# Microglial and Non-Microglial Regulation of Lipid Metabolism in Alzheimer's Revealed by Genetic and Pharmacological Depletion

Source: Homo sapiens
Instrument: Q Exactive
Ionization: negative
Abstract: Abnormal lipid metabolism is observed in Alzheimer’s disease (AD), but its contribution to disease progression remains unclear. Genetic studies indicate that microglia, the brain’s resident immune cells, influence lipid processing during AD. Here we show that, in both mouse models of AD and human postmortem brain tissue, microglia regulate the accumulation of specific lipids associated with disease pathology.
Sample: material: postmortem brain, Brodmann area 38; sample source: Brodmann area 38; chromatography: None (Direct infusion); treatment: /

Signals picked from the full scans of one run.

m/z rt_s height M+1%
854.511 98 2.3e4 -
870.615 98 2.3e4 -
872.529 98 2.3e4 -
624.948 99 4.4e4 -
817.529 99 4.2e4 -
812.573 99 2.5e4 -
675.441 99 2.1e4 -
910.930 99 2.1e4 -
770.498 99 1.7e4 -
915.634 99 1.7e4 -
717.520 99 1.7e4 -
728.506 99 4.6e4 -
821.527 99 4.4e4 -
760.480 99 4.2e4 -
753.487 99 3.7e4 -
718.460 99 3.0e4 -
790.495 99 2.4e4 -
905.650 100 2.2e4 -
745.552 101 2.0e4 -
678.458 102 3.4e4 -
640.341 102 2.8e4 -
783.531 102 2.2e4 -
811.562 102 2.1e4 -
821.546 102 3.4e4 -
753.989 102 3.2e4 75
862.646 102 2.6e4 -
669.453 102 2.3e4 -
777.520 102 1.9e4 -
792.548 105 4.9e4 -
780.524 105 4.5e4 -
904.646 105 3.8e4 -
817.496 105 2.8e4 -
893.530 105 2.3e4 -
904.940 105 2.2e4 -
736.387 105 2.0e4 -
770.499 105 2.0e4 -
868.597 105 1.8e4 -
630.955 105 1.7e4 -
780.581 105 1.7e4 -
558.950 106 5.4e4 -
775.928 106 5.3e4 -
830.527 106 5.1e4 -
759.933 106 5.0e4 -
970.931 106 4.8e4 -
892.922 106 4.7e4 -
592.358 106 4.7e4 -
760.942 106 4.2e4 -
691.939 106 3.9e4 -
556.299 106 3.6e4 -
661.540 106 3.4e4 -
860.631 106 3.2e4 -
682.471 106 3.0e4 -
618.875 106 2.8e4 -
610.446 106 2.8e4 -
810.938 106 2.7e4 -
752.842 106 2.5e4 -
845.559 106 2.4e4 -
808.924 106 2.4e4 -
900.511 106 2.3e4 -
847.638 106 2.3e4 -
712.434 106 2.2e4 -
607.356 106 2.1e4 -
934.655 106 2.1e4 -
581.868 106 1.9e4 -
744.428 106 1.9e4 -
678.357 106 1.9e4 -
634.367 106 1.8e4 -
792.509 106 1.8e4 -
651.382 106 1.7e4 -
805.552 106 1.6e4 -
626.945 106 5.7e4 -
605.366 106 4.3e4 -
851.556 106 4.1e4 -
676.942 106 4.0e4 -
560.449 106 3.4e4 -
684.581 106 3.1e4 -
781.512 106 2.7e4 -
855.495 106 2.6e4 -
740.480 106 2.1e4 -
842.539 106 1.8e4 -
594.957 106 1.8e4 -
718.460 106 1.6e4 -
580.358 107 2.9e4 -
918.654 107 1.7e4 -
752.507 108 2.5e4 -
722.966 109 4.6e4 -
565.515 109 4.3e4 -
702.509 109 3.1e4 -
868.520 109 3.0e4 -
722.464 109 2.9e4 -
868.943 109 2.8e4 -
848.500 109 2.5e4 -
559.468 109 2.3e4 -
818.575 109 2.1e4 -
869.547 109 1.8e4 -
664.413 109 1.8e4 -
810.433 111 2.0e4 -
963.482 111 1.6e4 -
751.522 111 1.4e4 -
915.635 111 1.4e4 -
753.557 111 1.3e4 -
675.442 111 2.6e4 -
714.996 111 2.1e4 -
828.892 111 2.0e4 -
761.894 111 1.9e4 -
572.476 113 4.7e4 -
775.526 113 4.4e4 -
823.526 113 4.4e4 -
981.511 113 4.1e4 -
781.513 113 4.0e4 -
683.588 113 4.0e4 -
844.636 113 3.2e4 -
834.489 113 3.2e4 -
857.923 113 3.1e4 -
753.487 113 3.1e4 -
785.510 113 3.0e4 -
581.366 113 2.9e4 -
552.268 113 2.6e4 -
812.573 113 2.4e4 -
765.520 114 2.9e4 -
742.533 114 5.7e4 -
678.902 114 5.5e4 -
796.507 114 4.0e4 -
806.564 114 3.7e4 -
601.947 114 3.4e4 -
604.358 114 3.2e4 -
900.616 114 2.9e4 -
855.495 114 2.6e4 -
820.557 114 2.5e4 -
577.450 115 5.0e4 -
605.868 115 3.4e4 -
745.900 115 3.3e4 -
585.448 115 3.1e4 -
660.548 115 2.8e4 -
910.425 115 2.1e4 -
728.507 116 2.7e4 -
593.947 116 2.1e4 -
810.432 117 4.5e4 -
711.898 117 3.8e4 -
756.930 117 3.3e4 -
831.532 117 2.5e4 -
651.943 117 2.4e4 -
721.497 117 2.4e4 -
801.429 117 2.0e4 -
778.895 119 5.5e4 -
811.891 119 4.9e4 -
600.941 119 4.3e4 -
640.943 119 3.0e4 -
928.883 119 3.0e4 -
753.557 119 2.2e4 -
676.436 119 5.7e4 -
699.472 119 3.4e4 -
559.452 119 2.6e4 -
905.511 119 2.3e4 -
567.530 119 2.0e4 -
850.923 120 4.7e4 -
650.937 120 4.4e4 -
724.939 120 4.3e4 -
917.920 120 4.1e4 -
798.530 120 3.7e4 -
992.411 120 3.7e4 -
668.440 120 3.5e4 -
907.919 120 3.2e4 -
973.829 120 3.1e4 -
772.543 120 2.9e4 -
740.936 120 2.7e4 -
975.416 120 2.7e4 -
869.547 120 2.4e4 -
821.510 120 5.6e4 -
770.525 120 5.6e4 -
684.939 120 5.5e4 50
801.541 120 5.5e4 -
686.851 120 5.2e4 -
974.913 120 5.1e4 -
909.418 120 5.1e4 -
874.923 120 5.0e4 -
990.916 120 5.0e4 -
761.894 120 5.0e4 -
728.899 120 4.9e4 -
856.503 120 4.9e4 -
890.924 120 4.8e4 -
645.907 120 4.8e4 -
780.944 120 4.8e4 -
828.892 120 4.8e4 -
759.530 120 4.7e4 -
911.884 120 4.5e4 -
595.910 120 4.5e4 -
678.398 120 4.4e4 -
777.557 120 4.4e4 -
672.875 120 4.4e4 -
918.826 120 4.3e4 -
810.557 120 4.2e4 -
795.511 120 4.2e4 -
826.508 120 4.2e4 -
650.398 120 4.1e4 -
950.524 120 4.1e4 -
918.535 120 4.1e4 -
933.915 120 4.0e4 -
834.563 120 3.8e4 -
856.922 120 3.7e4 -
582.278 120 3.7e4 -
844.636 120 3.4e4 -
618.443 120 3.1e4 -
840.527 120 3.0e4 -
577.436 120 3.0e4 -
618.373 120 3.0e4 -
766.564 120 2.8e4 -
640.341 120 2.7e4 -
708.932 121 5.5e4 -
823.525 121 5.4e4 -
606.885 121 4.1e4 68
551.951 121 4.1e4 -
630.954 121 3.6e4 -
642.444 121 3.2e4 -
574.952 122 3.8e4 -
628.906 123 5.5e4 -
859.422 123 5.4e4 -
809.425 123 5.3e4 -
626.440 123 4.8e4 -
867.924 123 4.5e4 -
695.903 123 4.3e4 -
692.441 123 3.3e4 -
878.888 123 3.0e4 -
710.944 123 2.9e4 -
787.847 123 2.2e4 -
593.948 123 2.1e4 -
811.562 123 2.0e4 -
821.850 123 2.0e4 -
959.415 123 5.7e4 -
824.930 123 5.5e4 -
708.941 123 4.8e4 -
943.420 123 4.7e4 -
774.931 123 4.5e4 -
821.527 123 3.8e4 -
928.884 123 3.6e4 -
620.860 123 2.6e4 -
718.436 123 2.5e4 -
586.859 123 2.4e4 -
581.367 123 2.4e4 -
782.491 123 2.0e4 -
883.919 124 5.5e4 -
734.935 124 5.4e4 -
924.921 124 5.3e4 -
627.447 124 5.0e4 -
983.911 124 4.3e4 -
993.416 124 4.1e4 -
994.876 124 3.6e4 -
956.915 124 3.6e4 96
659.445 124 3.6e4 -
601.947 124 3.3e4 -
943.795 124 3.3e4 -
944.879 124 2.8e4 -
643.549 124 2.8e4 -
677.443 124 2.8e4 -
810.937 124 2.7e4 -
593.404 124 2.6e4 -
643.944 124 2.4e4 -
846.542 124 2.2e4 -
790.496 124 2.2e4 -
785.510 124 2.1e4 -
743.936 124 2.0e4 -
978.880 125 2.2e4 -
874.600 125 1.8e4 -
786.559 127 4.3e4 -
950.916 127 4.3e4 -
934.935 127 2.5e4 -
967.916 127 2.5e4 -
840.927 127 2.1e4 -
617.366 127 2.1e4 -
578.910 127 3.3e4 -
585.483 127 1.5e4 -
753.989 128 2.7e4 -
556.312 128 5.5e4 -
942.417 128 4.8e4 -
678.459 128 4.6e4 -
780.524 128 4.6e4 -
834.576 128 4.6e4 -
810.558 128 4.5e4 -
658.439 128 4.4e4 -
904.645 128 4.3e4 39
710.966 128 4.2e4 -
915.489 128 3.8e4 -
901.537 128 3.5e4 -
604.358 128 3.4e4 -
696.474 128 3.2e4 -
905.511 128 3.2e4 -
824.569 128 3.0e4 -
963.482 128 2.6e4 -
907.526 128 2.6e4 -
788.969 128 2.6e4 -
586.309 128 2.6e4 -
783.925 129 2.4e4 -
993.416 130 2.5e4 -
821.850 130 2.4e4 -
872.530 130 2.4e4 -
575.942 131 5.1e4 -
850.924 131 3.3e4 -
889.570 131 3.1e4 -
831.531 131 3.0e4 -
991.909 132 5.7e4 -
767.932 132 5.6e4 -
593.445 132 5.4e4 -
771.511 132 5.3e4 -
701.506 132 5.3e4 -
820.542 132 5.0e4 -
890.924 132 4.7e4 -
865.495 132 4.5e4 -
772.521 132 4.5e4 -
593.867 132 4.2e4 -
590.946 132 3.9e4 -
861.887 132 3.6e4 -
907.527 132 3.2e4 -
802.510 132 2.8e4 -
878.888 132 2.7e4 -
753.487 132 2.6e4 -
678.398 132 5.6e4 -
892.525 132 5.6e4 -
795.510 132 5.5e4 -
983.911 132 5.5e4 -
796.506 132 5.5e4 -
846.522 132 5.4e4 50
950.524 132 5.4e4 -
811.562 132 4.8e4 -
855.495 132 4.8e4 -
844.636 132 4.7e4 -
900.616 132 4.7e4 -
870.542 132 4.6e4 -
876.616 132 4.6e4 -
844.557 132 4.6e4 -
820.557 132 4.4e4 -
582.278 132 4.4e4 -
758.491 132 4.2e4 -
819.511 132 4.0e4 -
672.876 132 4.0e4 -
915.491 132 3.9e4 -
640.341 132 3.8e4 -
723.490 132 3.6e4 -
744.511 132 3.6e4 -
577.436 132 3.4e4 -
868.518 132 3.4e4 -
817.496 132 3.2e4 -
699.490 132 3.2e4 -
581.366 132 3.2e4 -
736.434 132 3.1e4 -
793.495 132 3.1e4 -
740.481 132 3.1e4 -
721.496 132 3.1e4 -
723.450 132 3.0e4 -
914.495 132 3.0e4 -
910.931 132 2.9e4 -
756.930 132 2.8e4 -
874.600 132 2.7e4 -
718.460 132 2.5e4 -
601.492 132 2.5e4 -
905.511 132 2.5e4 -
889.554 132 2.5e4 -
595.884 134 2.9e4 -
734.935 134 2.1e4 -
580.358 134 1.9e4 -
575.249 134 1.5e4 -
810.559 136 2.8e4 -
934.935 136 2.2e4 -
675.442 136 1.9e4 -
811.892 137 1.9e4 -
902.595 137 1.7e4 -
722.464 137 3.5e4 -
645.907 137 3.4e4 -
761.894 137 2.6e4 -
604.358 137 2.6e4 -
607.380 137 2.3e4 -
740.508 137 2.3e4 -
774.932 137 2.2e4 -
824.570 137 2.2e4 -
592.860 137 2.1e4 -
885.496 140 2.2e4 -
994.470 140 2.1e4 -
942.800 141 5.7e4 -
720.853 141 5.6e4 -
938.825 141 5.6e4 -
575.941 141 5.5e4 -
891.636 141 5.5e4 -
560.450 141 5.4e4 -
792.547 141 4.6e4 -
760.480 141 4.5e4 -
846.522 141 4.4e4 70
753.488 141 3.4e4 -
714.996 141 3.2e4 -
575.952 141 2.8e4 -
770.946 141 2.6e4 -
824.930 141 2.5e4 -
724.444 141 2.5e4 -
826.552 141 2.4e4 -
743.536 141 2.2e4 -
982.515 141 2.0e4 -
563.499 141 2.0e4 -
878.490 141 1.9e4 -
918.654 141 1.8e4 -
715.468 141 5.7e4 -
968.935 141 5.4e4 -
686.851 141 5.4e4 -
